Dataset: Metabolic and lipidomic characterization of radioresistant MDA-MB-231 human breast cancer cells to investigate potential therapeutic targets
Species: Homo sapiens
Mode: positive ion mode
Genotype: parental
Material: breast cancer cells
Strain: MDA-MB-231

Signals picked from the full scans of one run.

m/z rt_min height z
804.1 0.57 4.5e4 -
801.9 0.57 4.4e4 -
786.4 0.58 1.3e5 -
804.2 0.58 4.9e4 -
820.0 0.58 3.8e4 -
1013.4 0.58 6.4e4 -
761.1 0.58 8.9e4 -
800.8 0.58 6.1e4 -
802.7 0.59 6.5e4 -
788.3 0.59 9.6e4 -
818.3 0.59 4.2e4 -
803.0 0.59 7.4e4 -
788.9 0.59 5.4e4 -
803.5 0.59 6.8e4 -
819.4 0.59 5.8e4 1
758.5 0.59 4.5e4 1
732.6 0.60 6.5e4 -
720.5 0.60 4.7e4 1
802.2 0.60 5.4e4 -
802.4 0.60 5.3e4 -
578.5 0.60 3.8e4 -
785.8 0.60 4.6e4 -
785.0 0.60 4.1e4 -
1013.9 0.60 4.0e4 -
1009.5 0.61 3.9e4 -
789.5 0.61 3.8e4 -
1010.4 0.61 5.4e4 -
818.6 0.62 5.1e4 -
1011.1 0.62 1.2e5 -
802.4 0.62 5.1e4 -
801.0 0.62 5.5e4 -
786.0 0.63 7.7e4 -
563.0 0.63 4.7e4 -
819.9 0.63 4.2e4 -
804.4 0.63 4.0e4 -
761.5 0.63 7.3e4 -
732.8 0.63 4.7e4 1
507.6 0.63 5.8e4 -
1009.3 0.63 4.3e4 -
820.0 0.64 3.6e4 -
1011.8 0.64 1.1e5 -
734.7 0.64 3.7e4 1
760.6 0.64 1.2e5 -
1010.9 0.64 8.4e4 -
1011.3 0.64 1.4e5 -
818.7 0.64 5.6e4 -
758.7 0.64 5.2e4 -
1013.3 0.65 6.0e4 -
803.4 0.65 7.7e4 -
595.0 0.65 3.8e4 -
1012.6 0.65 9.4e4 -
563.2 0.65 6.0e4 -
788.5 0.65 8.2e4 -
784.7 0.65 4.2e4 -
820.2 0.66 3.6e4 -
786.1 0.66 7.9e4 -
801.6 0.66 4.2e4 -
734.6 0.66 3.7e4 -
1012.1 0.67 9.6e4 -
787.0 0.67 1.5e5 -
800.8 0.67 6.2e4 -
802.8 0.67 7.8e4 1
800.4 0.67 4.1e4 -
732.6 0.67 6.3e4 -
1010.4 0.67 5.6e4 -
758.4 0.67 5.2e4 1
819.2 0.67 6.1e4 -
802.0 0.67 5.7e4 -
788.0 0.68 1.0e5 -
803.5 0.68 6.3e4 -
578.8 0.68 3.6e4 -
1012.4 0.68 1.2e5 1
1009.6 0.69 4.5e4 -
595.0 0.69 3.7e4 -
1012.3 0.69 1.0e5 -
720.4 0.69 4.1e4 -
506.6 0.69 1.3e5 -
818.8 0.69 6.7e4 -
787.7 0.70 1.0e5 -
818.9 0.70 5.7e4 -
784.7 0.70 5.0e4 -
1011.4 0.71 1.5e5 -
802.5 0.71 5.6e4 -
800.4 0.71 4.3e4 -
1009.4 0.71 3.9e4 -
787.4 0.71 1.3e5 -
818.9 0.71 6.4e4 -
761.5 0.71 6.1e4 -
803.1 0.71 7.7e4 -
789.1 0.72 5.5e4 -
1011.0 0.72 8.9e4 -
761.2 0.72 4.4e4 -
732.6 0.72 6.8e4 1
1012.6 0.73 8.4e4 -
803.0 0.73 7.8e4 -
787.1 0.73 1.5e5 -
1012.3 0.73 1.1e5 -
787.3 0.73 1.3e5 -
1013.6 0.73 5.1e4 -
758.9 0.73 4.2e4 -
507.6 0.74 4.8e4 -
760.7 0.74 1.1e5 -
1010.4 0.74 5.6e4 -
800.7 0.74 5.4e4 -
732.5 0.75 6.4e4 -
818.3 0.75 3.7e4 -
803.4 0.75 5.5e4 -
1013.0 0.75 5.2e4 -
507.6 0.75 5.0e4 -
1009.2 0.76 3.8e4 -
787.9 0.76 8.4e4 -
788.4 0.76 7.7e4 -
818.5 0.76 4.5e4 -
760.9 0.76 9.0e4 -
758.4 0.77 4.4e4 1
803.6 0.77 7.1e4 -
787.4 0.77 1.2e5 -
746.6 0.77 4.0e4 -
785.7 0.77 4.0e4 -
789.1 0.77 5.6e4 -
732.5 0.78 6.3e4 -
785.1 0.78 4.5e4 -
720.5 0.78 4.3e4 1
803.2 0.78 7.2e4 -
1010.6 0.79 7.7e4 -
720.5 0.79 4.5e4 -
785.3 0.79 4.4e4 -
507.7 0.79 4.3e4 -
760.5 0.79 1.2e5 -
786.0 0.79 5.8e4 -
761.9 0.79 5.3e4 -
789.3 0.80 4.1e4 -
732.6 0.80 6.1e4 1
761.5 0.80 6.1e4 -
1013.8 0.80 3.9e4 -
1011.0 0.80 9.9e4 -
563.3 0.80 5.1e4 -
507.6 0.81 5.1e4 -
1009.3 0.81 4.1e4 -
506.6 0.82 1.3e5 -
1012.9 0.82 6.4e4 -
787.1 0.82 1.5e5 -
787.8 0.82 1.1e5 -
1012.3 0.82 1.1e5 -
801.0 0.83 5.7e4 -
759.6 0.83 4.1e4 -
733.5 0.83 3.7e4 -
802.8 0.83 7.8e4 -
789.4 0.83 4.0e4 -
1013.3 0.83 5.8e4 -
760.0 0.84 4.6e4 -
784.5 0.84 4.2e4 1
800.4 0.84 4.1e4 -
801.9 0.84 4.9e4 -
758.6 0.84 4.8e4 -
594.8 0.84 3.6e4 -
1013.5 0.84 5.6e4 -
802.4 0.84 5.2e4 -
746.5 0.84 3.8e4 -
1013.3 0.85 7.5e4 -
578.7 0.85 3.9e4 -
1010.5 0.85 6.0e4 -
800.5 0.85 4.9e4 -
787.5 0.85 1.3e5 -
802.0 0.86 5.0e4 -
563.1 0.86 5.4e4 -
1011.1 0.87 1.3e5 1
732.5 0.87 7.3e4 -
720.4 0.87 4.3e4 -
802.1 0.87 5.4e4 -
803.2 0.87 8.5e4 -
563.1 0.87 5.3e4 -
1013.4 0.87 5.8e4 -
1009.3 0.87 4.1e4 -
800.7 0.88 5.4e4 -
594.9 0.88 4.3e4 -
761.5 0.88 7.0e4 -
784.6 0.88 4.7e4 -
818.9 0.88 5.7e4 -
788.2 0.89 8.3e4 1
788.8 0.89 6.2e4 -
758.9 0.89 3.7e4 -
820.2 0.89 4.6e4 -
785.3 0.89 3.8e4 -
786.8 0.89 1.3e5 -
759.4 0.89 3.8e4 -
787.8 0.90 1.1e5 -
819.7 0.90 3.7e4 -
802.3 0.90 6.1e4 -
1012.7 0.90 7.7e4 -
819.3 0.90 7.3e4 -
803.8 0.90 4.8e4 -
506.6 0.90 1.2e5 -
803.2 0.90 7.7e4 -
758.6 0.90 5.2e4 1
563.5 0.90 4.2e4 -
563.2 0.90 7.2e4 -
760.6 0.91 1.2e5 -
732.5 0.91 6.9e4 1
507.6 0.91 5.6e4 1
785.9 0.91 6.7e4 -
787.0 0.91 1.6e5 -
801.1 0.91 5.7e4 -
746.5 0.91 3.8e4 -
802.5 0.92 6.2e4 -
733.6 0.92 4.0e4 -
789.2 0.92 4.8e4 -
760.5 0.92 1.0e5 -
1010.8 0.93 8.4e4 -
1009.4 0.93 4.0e4 -
758.3 0.93 3.9e4 -
1013.1 0.93 6.2e4 -
732.7 0.93 4.8e4 -
762.1 0.93 3.8e4 1
1012.2 0.94 9.7e4 -
507.6 0.94 6.1e4 -
761.5 0.94 6.0e4 1
818.8 0.95 5.6e4 -
720.4 0.95 4.4e4 -
784.4 0.95 3.7e4 -
732.5 0.95 6.5e4 1
804.1 0.95 4.7e4 -
788.1 0.95 1.0e5 -
1012.0 0.95 7.3e4 -
734.6 0.96 3.6e4 -
1010.5 0.96 5.9e4 -
1013.6 0.96 5.7e4 -
785.1 0.96 3.9e4 -
819.9 0.96 3.7e4 -
1011.7 0.97 1.2e5 -
818.3 0.97 3.7e4 -
819.1 0.97 6.1e4 -
761.4 0.97 6.1e4 -
786.8 0.98 1.4e5 -
507.7 0.98 5.1e4 -
760.7 0.98 1.1e5 -
732.8 0.98 5.1e4 -
1013.3 0.99 6.1e4 1
818.5 0.99 3.6e4 -
802.5 0.99 6.6e4 -
785.3 0.99 3.6e4 -
803.3 0.99 8.6e4 -
801.5 0.99 3.8e4 -
784.5 1.00 4.6e4 -
720.5 1.00 4.2e4 -
803.5 1.00 6.3e4 -
786.0 1.00 5.4e4 -
758.7 1.00 4.3e4 -
1011.0 1.00 1.1e5 -
1012.4 1.01 9.7e4 -
1014.0 1.01 3.8e4 -
563.2 1.01 6.0e4 -
720.4 1.01 4.5e4 -
782.6 1.01 4.1e4 -
819.5 1.02 3.9e4 -
506.6 1.02 1.2e5 -
1011.1 1.02 1.2e5 -
786.1 1.02 7.6e4 -
733.5 1.02 3.9e4 -
1010.5 1.02 5.3e4 -
1011.3 1.02 1.4e5 -
1012.8 1.02 7.8e4 -
801.5 1.02 4.4e4 -
804.5 1.02 4.1e4 -
802.6 1.03 7.7e4 -
819.3 1.03 6.1e4 -
819.1 1.03 6.0e4 -
786.0 1.03 7.3e4 -
801.1 1.03 5.5e4 -
803.0 1.04 8.0e4 -
732.6 1.04 7.1e4 -
789.1 1.04 4.5e4 -
818.6 1.04 5.1e4 -
761.2 1.04 4.8e4 -
786.6 1.05 1.5e5 -
760.5 1.05 1.2e5 -
788.1 1.05 9.4e4 -
507.7 1.05 5.4e4 -
800.1 1.05 3.6e4 -
758.7 1.05 4.3e4 -
818.7 1.05 5.7e4 1
786.4 1.05 1.1e5 -
732.5 1.05 6.5e4 -
563.3 1.05 5.1e4 -
761.9 1.05 4.8e4 1
720.5 1.06 4.2e4 -
800.9 1.06 6.5e4 -
1011.0 1.06 8.9e4 -
802.8 1.06 8.0e4 -
1009.2 1.06 3.6e4 -
800.9 1.07 5.4e4 -
800.5 1.07 4.3e4 -
802.1 1.08 5.6e4 -
787.2 1.09 1.5e5 -
1013.2 1.09 6.6e4 -
789.0 1.09 6.4e4 -
785.8 1.09 4.2e4 -
734.5 1.09 3.7e4 1
788.5 1.09 7.5e4 -
761.5 1.09 6.4e4 -
732.6 1.10 7.0e4 1
758.6 1.10 4.4e4 -
803.4 1.10 5.8e4 -
760.5 1.10 1.2e5 -
507.6 1.10 5.7e4 -
1012.3 1.11 1.3e5 -
1010.7 1.11 6.7e4 -
746.6 1.11 4.0e4 -
786.0 1.11 6.4e4 -
734.5 1.11 3.6e4 -
787.4 1.11 1.5e5 -
802.8 1.11 7.2e4 -
532.0 1.12 3.7e4 -
801.4 1.12 4.5e4 -
1010.1 1.12 4.2e4 -
761.6 1.13 6.3e4 1
1013.5 1.13 5.5e4 1
563.2 1.13 5.9e4 1
789.4 1.13 3.9e4 -
720.4 1.13 4.3e4 -
1010.5 1.13 5.9e4 -
820.0 1.14 4.4e4 -
507.6 1.14 5.5e4 -
578.7 1.14 4.0e4 -
1011.4 1.14 1.6e5 -
818.4 1.14 4.0e4 -
788.7 1.14 5.7e4 -
594.7 1.14 4.0e4 -
802.1 1.15 5.0e4 -
594.7 1.15 3.6e4 -
1010.7 1.15 5.0e4 -
1013.7 1.15 4.5e4 -
787.6 1.16 1.2e5 -
563.1 1.16 6.2e4 -
563.3 1.16 5.3e4 -
800.9 1.16 5.8e4 -
507.6 1.16 5.5e4 -
787.1 1.16 1.4e5 -
1168.5 1.16 4.2e4 -
746.6 1.17 4.4e4 -
507.6 1.17 5.7e4 -
1012.3 1.17 1.1e5 -
1010.8 1.17 8.1e4 -
734.6 1.17 3.6e4 -
732.5 1.17 7.2e4 -
760.6 1.19 1.3e5 -
802.9 1.19 8.2e4 -
720.4 1.19 4.4e4 1
818.9 1.19 6.0e4 -
784.6 1.19 4.4e4 -
563.1 1.20 5.5e4 -
1011.2 1.20 1.3e5 -
787.3 1.20 1.3e5 -
800.5 1.20 4.1e4 -
802.0 1.20 4.7e4 -
1009.4 1.20 3.9e4 -
760.6 1.21 1.1e5 1
820.2 1.21 3.7e4 -
1013.2 1.21 6.8e4 -
803.8 1.21 5.9e4 -
734.5 1.21 3.9e4 -
803.8 1.22 4.5e4 -
758.5 1.22 4.5e4 -
1011.6 1.22 1.3e5 -
802.2 1.22 5.7e4 -
578.7 1.22 3.7e4 -
761.5 1.22 6.3e4 1
732.5 1.23 7.0e4 -
819.1 1.23 7.2e4 -
785.5 1.23 3.8e4 -
1010.5 1.24 6.7e4 -
786.0 1.24 6.1e4 -
804.5 1.24 4.4e4 -
1012.5 1.25 9.4e4 -
1009.3 1.25 4.3e4 -
784.9 1.25 4.9e4 -
1012.3 1.25 1.0e5 -
563.4 1.25 3.6e4 -
787.2 1.26 1.4e5 -
746.5 1.26 3.9e4 -
506.6 1.26 1.4e5 1
1010.3 1.26 4.3e4 -
819.9 1.27 4.6e4 -
1011.0 1.27 1.2e5 -
820.0 1.27 3.9e4 -
761.4 1.27 6.0e4 -
818.7 1.28 5.6e4 -
800.2 1.28 4.6e4 -
1009.7 1.28 3.8e4 -
732.5 1.28 6.3e4 -
563.2 1.28 5.6e4 1
788.1 1.29 9.4e4 -
768.5 1.29 3.7e4 -
782.5 1.29 4.2e4 -
786.6 1.29 1.4e5 -
507.7 1.29 4.8e4 -
819.6 1.29 4.7e4 -
733.6 1.29 3.9e4 1
787.0 1.30 1.6e5 -
819.2 1.30 6.3e4 -
